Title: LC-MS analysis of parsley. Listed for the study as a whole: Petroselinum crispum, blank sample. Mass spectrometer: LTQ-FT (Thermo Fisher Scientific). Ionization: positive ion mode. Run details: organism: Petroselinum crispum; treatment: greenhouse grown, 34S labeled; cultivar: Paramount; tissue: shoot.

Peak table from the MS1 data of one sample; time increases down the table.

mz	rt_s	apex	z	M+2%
274.1285	2256	4.5e4	-	-
478.2296	2260	7.8e4	-	-
415.1600	2260	5.2e4	-	-
622.2335	2260	4.1e4	-	-
471.1254	2260	3.1e4	-	-
247.0980	2260	2.9e4	-	-
396.1863	2260	2.9e4	-	-
300.1469	2260	2.8e4	-	-
566.2068	2260	2.6e4	-	-
355.1021	2263	1.2e5	-	-
757.1975	2263	9.8e4	1	-
643.1780	2263	6.5e4	-	-
912.4101	2263	5.8e4	-	-
889.2236	2263	5.6e4	-	-
445.2640	2263	5.4e4	-	-
368.1545	2263	3.7e4	-	-
566.2126	2263	2.9e4	-	-
265.1437	2263	2.2e4	-	-
444.1859	2267	7.6e4	-	-
484.2408	2267	2.9e4	-	-
307.1747	2267	2.6e4	-	-
524.2309	2267	2.3e4	-	-
380.2283	2267	1.6e4	-	-
398.2393	2267	1.6e4	-	-
544.1760	2271	1.2e5	-	-
439.2171	2271	1.1e5	-	-
283.1538	2271	9.9e4	1	-
525.2534	2271	7.5e4	-	-
503.2337	2271	6.4e4	-	-
370.2070	2271	5.3e4	-	-
352.1963	2271	3.3e4	-	-
462.2323	2271	1.9e4	-	-
341.2169	2274	1.6e5	-	-
503.2780	2274	1.3e5	-	-
343.1751	2274	1.1e5	1	-
942.4551	2274	8.5e4	1	-
445.2076	2274	7.1e4	1	-
327.2014	2274	6.0e4	-	-
372.2600	2274	4.2e4	-	-
531.1704	2274	3.0e4	-	-
